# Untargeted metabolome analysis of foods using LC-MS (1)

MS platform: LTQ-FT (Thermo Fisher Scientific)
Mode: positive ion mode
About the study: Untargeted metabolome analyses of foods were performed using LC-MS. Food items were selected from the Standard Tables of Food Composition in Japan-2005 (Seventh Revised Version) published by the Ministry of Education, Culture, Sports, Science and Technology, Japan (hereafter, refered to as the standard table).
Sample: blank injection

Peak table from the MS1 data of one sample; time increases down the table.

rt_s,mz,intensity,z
6007,690.514,9.1e3,-
6007,613.793,8.4e3,-
6007,653.572,7.0e3,-
6009,426.288,2.2e4,-
6009,614.484,9.2e3,1
6009,667.607,6.5e3,-
6011,440.304,6.2e3,-
6013,454.283,7.4e3,-
6013,394.598,6.8e3,-
6015,440.268,1.8e4,1
6015,690.542,1.1e4,-
6015,613.819,1.1e4,-
6015,789.186,7.8e3,-
6017,297.242,8.6e3,-
6017,628.500,7.4e3,1
6017,613.833,6.1e3,-
6019,570.458,1.6e4,1
6019,408.278,1.1e4,1
6019,424.952,6.2e3,-
6020,472.257,9.5e3,1
6020,760.464,8.6e3,1
6022,690.521,1.2e4,-
6022,613.799,1.1e4,-
6022,952.580,7.8e3,-
6022,424.943,6.3e3,-
6022,427.292,6.3e3,-
6024,394.591,6.6e3,-
6026,789.168,8.4e3,-
6026,297.242,7.7e3,-
6026,516.971,7.5e3,-
6026,1381.017,6.0e3,-
6028,526.432,1.5e4,1
6028,690.533,1.1e4,-
6028,613.809,1.0e4,-
6028,552.430,7.0e3,-
6028,777.478,6.4e3,1
6028,454.247,6.2e3,-
6030,690.507,9.9e3,-
6030,613.783,9.5e3,-
6030,789.141,7.1e3,-
6030,552.408,6.9e3,-
6034,584.474,8.2e3,-
6034,297.242,7.7e3,-
6036,283.263,8.5e3,-
6036,249.206,6.1e3,-
6038,804.491,8.5e3,-
6038,674.463,6.9e3,1
6040,672.411,6.1e3,-
6042,482.405,1.3e4,1
6042,613.791,9.0e3,-
6042,716.438,9.0e3,-
6042,540.447,6.9e3,-
6048,458.278,1.5e4,-
6048,690.539,1.1e4,-
6048,613.816,1.0e4,-
6048,438.379,7.6e3,1
6048,552.436,6.8e3,-
6049,789.195,7.2e3,-
6065,613.842,6.7e3,-
6067,690.523,1.0e4,-
6071,690.509,9.2e3,-
6071,613.789,8.0e3,-
6073,280.263,7.6e4,1
6073,592.549,3.3e4,1
6073,730.568,6.0e3,1
6076,613.823,1.0e4,-
6076,789.194,7.8e3,-
6076,552.441,6.8e3,-
6078,653.536,1.2e4,-
6082,297.242,6.2e3,-
6084,690.565,1.1e4,-
6086,613.842,1.0e4,-
6086,789.217,7.9e3,-
6086,552.455,7.3e3,-
6087,482.406,7.2e3,-
6091,690.552,1.1e4,-
6091,613.835,7.9e3,-
6097,297.242,6.5e3,-
6099,690.517,1.2e4,-
6099,789.157,8.5e3,-
6099,552.417,7.4e3,-
6099,394.586,6.7e3,-
6099,424.940,6.0e3,-
6102,690.531,9.8e3,-
6102,686.542,7.4e3,-
6104,336.326,1.8e4,1
6104,552.423,7.0e3,-
6106,458.278,1.0e4,-
6106,613.791,8.6e3,-
6108,642.516,8.8e3,1
6108,283.263,7.1e3,-
6108,424.938,6.3e3,-
6110,424.953,6.9e3,-
6110,280.263,6.4e3,-
6112,789.179,8.6e3,-
6112,394.596,6.6e3,-
6112,592.549,6.0e3,1
6114,424.948,6.1e3,-
6116,613.814,1.2e4,-
6124,686.542,6.3e3,-
6126,639.557,4.9e4,-
6126,408.278,7.6e3,-
6128,965.824,8.4e3,-
6128,789.169,7.0e3,-
6130,951.844,2.0e4,1
6130,598.490,7.1e3,-
6132,640.560,1.6e4,-
6132,552.446,6.5e3,-
6132,424.961,6.4e3,-
6134,671.547,6.5e3,-
6136,519.139,6.3e3,-
6137,554.177,1.0e4,1
6137,267.268,6.9e3,-
6139,690.515,1.1e4,-
6139,613.794,1.1e4,-
6141,789.162,7.1e3,-
6143,552.421,7.2e3,-
6143,297.242,6.6e3,-
6147,613.807,1.1e4,-
6147,789.175,8.7e3,-
6149,666.604,5.2e4,1
6149,953.861,6.4e3,-
6150,643.588,4.0e4,1
6150,267.268,8.2e3,-
6154,690.518,1.1e4,-
6154,937.865,7.2e3,-
6158,267.268,8.8e3,-
6159,678.256,1.2e4,1
6159,613.835,1.0e4,-
6159,552.454,6.9e3,-
6163,744.584,6.6e3,1
6164,613.816,8.7e3,-
6166,352.321,1.3e4,1
6169,613.796,1.0e4,-
6169,552.415,6.9e3,-
6173,377.229,3.1e4,1
6176,610.184,1.4e5,1
6176,613.181,1.1e4,1
6176,789.194,7.1e3,-
6178,690.507,7.2e3,-
6181,612.182,3.2e4,-
6181,653.573,1.9e4,1
6183,624.201,5.5e4,1
6183,789.180,7.2e3,-
6185,267.268,7.8e3,-
6185,700.558,6.7e3,1
6192,690.543,9.6e3,-
6194,267.268,7.1e3,-
6194,552.422,6.1e3,-
6197,690.530,1.1e4,-
6197,613.812,1.1e4,-
6197,789.168,8.1e3,-
6199,613.802,7.4e3,-
6206,613.822,8.1e3,-
6206,267.268,7.8e3,1
6206,552.442,6.5e3,-
6208,690.545,8.8e3,-
6208,656.532,7.9e3,1
6221,613.787,8.2e3,-
6221,690.500,6.5e3,-
6225,613.826,9.3e3,-
6236,613.797,1.0e4,-
6236,690.518,1.0e4,-
6236,789.166,6.8e3,-
6236,552.424,6.5e3,-
6251,850.253,7.7e3,-
6253,613.805,6.0e3,-
6255,851.253,7.2e3,-
6257,864.269,1.0e4,1
6265,613.773,8.4e3,-
6265,690.487,8.1e3,-
6274,256.263,1.3e4,1
6276,667.608,7.6e3,-
6278,568.549,1.9e4,1
6278,690.531,9.6e3,-
6278,613.806,9.4e3,-
6278,1074.310,7.0e3,1
6278,789.175,6.3e3,-
6280,613.785,8.9e3,-
6282,1089.325,7.0e3,-
6285,552.402,6.1e3,-
6287,1086.327,1.3e4,1
6287,690.495,9.3e3,-
6289,794.334,8.3e3,1
6295,642.211,1.2e4,-
6296,282.279,2.4e5,-
6296,594.564,1.2e5,1
6296,628.195,1.8e4,1
6296,1073.312,7.7e3,-
6296,552.411,7.0e3,-
6298,789.149,8.4e3,-
6304,325.937,3.4e4,-
6304,327.932,1.5e4,-
6305,535.837,3.7e5,1
6305,533.842,6.3e4,-
6305,344.910,4.1e4,-
6305,789.136,1.9e4,-
6305,226.012,1.8e4,-
6305,242.035,1.7e4,-
6305,394.574,1.6e4,-
6305,552.401,1.5e4,-
6305,327.908,1.4e4,-
6305,347.918,1.4e4,-
6305,460.335,9.8e3,-
6305,224.011,9.3e3,-
6305,226.011,8.7e3,-
6307,494.811,1.1e5,1
6307,227.983,9.1e4,1
6307,964.821,4.1e4,-
6307,962.240,4.1e4,-
6307,611.739,4.0e4,-
6307,517.715,3.6e4,-
6307,562.950,3.6e4,-
6307,843.093,3.6e4,-
6307,673.218,2.9e4,-
6307,563.832,2.9e4,-
6307,614.738,2.9e4,-
6307,959.673,2.9e4,-
6307,747.085,2.8e4,-
6307,562.070,2.8e4,-
6307,561.193,2.7e4,-
6307,519.210,2.6e4,2
6307,613.776,2.6e4,-
6307,561.763,2.5e4,-
6307,560.319,2.5e4,-
6307,967.416,2.5e4,-
6307,750.201,2.4e4,-
6307,612.644,2.4e4,-
6307,690.496,2.3e4,-
6307,199.988,2.3e4,-
6307,1120.606,2.2e4,-
6307,675.747,2.2e4,-
6307,748.640,2.1e4,-
6307,1124.107,2.1e4,-
6307,677.019,2.0e4,-
6307,1127.631,2.0e4,-
6307,199.987,1.9e4,-
6307,520.713,1.9e4,-
6307,1380.971,1.8e4,-
6307,560.756,1.7e4,-
6307,846.068,1.7e4,1
6307,1122.354,1.7e4,-
6307,552.419,1.7e4,-
6307,483.070,1.6e4,-
6307,424.940,1.6e4,-
6307,966.116,1.5e4,-
6307,394.588,1.5e4,-
6307,1353.990,1.4e4,-
6307,424.925,1.4e4,-
6307,841.122,1.4e4,-
6307,635.668,1.3e4,-
6307,615.790,1.3e4,-
6307,516.971,1.3e4,2
6307,839.160,1.2e4,-
6307,674.480,1.2e4,-
6307,678.690,1.2e4,-
6307,518.461,1.2e4,2
6307,460.349,1.2e4,-
6307,613.689,1.2e4,-
6307,169.977,1.2e4,-
6307,1343.873,1.1e4,-
6307,610.564,1.1e4,-
6307,480.489,1.1e4,-
6307,1348.910,1.1e4,-
6307,312.113,1.1e4,-
6307,713.563,1.1e4,-
6307,519.960,1.0e4,2
6307,518.088,1.0e4,2
6307,963.529,1.0e4,-
6307,960.954,1.0e4,-
6307,403.808,1.0e4,-
6307,520.336,1.0e4,-
6307,362.347,1.0e4,-
6307,519.584,9.8e3,-
6307,345.860,9.4e3,-
6307,448.817,9.4e3,-
6307,518.835,9.0e3,-
6307,448.537,8.9e3,-
6307,518.740,8.9e3,-
6307,517.964,8.6e3,-
6307,1129.400,8.5e3,-
6307,517.343,8.2e3,-
6307,1118.863,7.6e3,-
6307,953.746,7.5e3,-
6307,563.538,7.4e3,-
6307,482.099,7.4e3,-
6307,449.378,7.3e3,-
6307,747.862,7.2e3,-
6307,518.711,7.2e3,-
6307,502.187,7.2e3,-
6307,482.207,7.1e3,-
6307,670.708,7.0e3,-
6307,451.814,6.9e3,-
6307,561.631,6.8e3,-
6307,480.703,6.8e3,-
6307,562.510,6.6e3,-
6307,518.337,6.5e3,-
6307,842.106,6.5e3,-
6307,495.810,6.5e3,-
6307,611.949,6.5e3,-
6307,613.814,6.3e3,-
6307,480.169,6.2e3,-
6307,368.284,6.1e3,-
6309,637.663,4.0e4,1
6309,520.736,3.4e4,1
6309,690.516,2.8e4,-
6309,613.796,2.6e4,-
6309,370.835,2.2e4,-
6309,789.161,2.2e4,-
6309,224.012,1.6e4,-
6309,394.593,1.5e4,-
6309,394.584,1.5e4,-
6309,1125.866,1.4e4,-
6309,552.426,1.4e4,-
6309,420.811,1.3e4,-
6309,424.945,1.3e4,-
6309,182.984,1.3e4,-
6309,920.675,1.2e4,-
6309,536.836,1.1e4,-
6309,671.960,1.1e4,-
6309,1104.795,1.1e4,-
6309,481.777,1.0e4,-
6309,301.888,1.0e4,-
6309,840.139,1.0e4,-
6309,182.985,9.9e3,-
6309,549.853,9.7e3,-
6309,750.984,8.9e3,-
6309,751.769,8.8e3,-
6309,450.503,8.7e3,-
6309,299.913,8.4e3,-
6309,533.768,7.6e3,-
6309,186.956,7.6e3,-
6309,559.883,7.2e3,-
6309,324.207,7.2e3,-
6309,739.485,6.9e3,-
6309,450.786,6.8e3,-
6309,537.738,6.0e3,-
6310,227.982,3.6e4,1
6310,424.937,1.6e4,-
6310,460.342,1.3e4,-
6310,286.881,1.0e4,-
6310,368.279,8.9e3,-
6312,508.827,2.1e4,-
6312,690.528,1.9e4,-
6312,651.679,8.7e3,-
6312,241.998,7.4e3,-
6313,534.752,1.6e4,1
6315,317.899,1.1e4,-
6315,424.930,9.6e3,-
6319,467.800,1.0e4,-
6319,453.785,1.0e4,-
6322,789.170,7.6e3,-
6324,613.815,7.3e3,-
6330,613.805,9.7e3,-
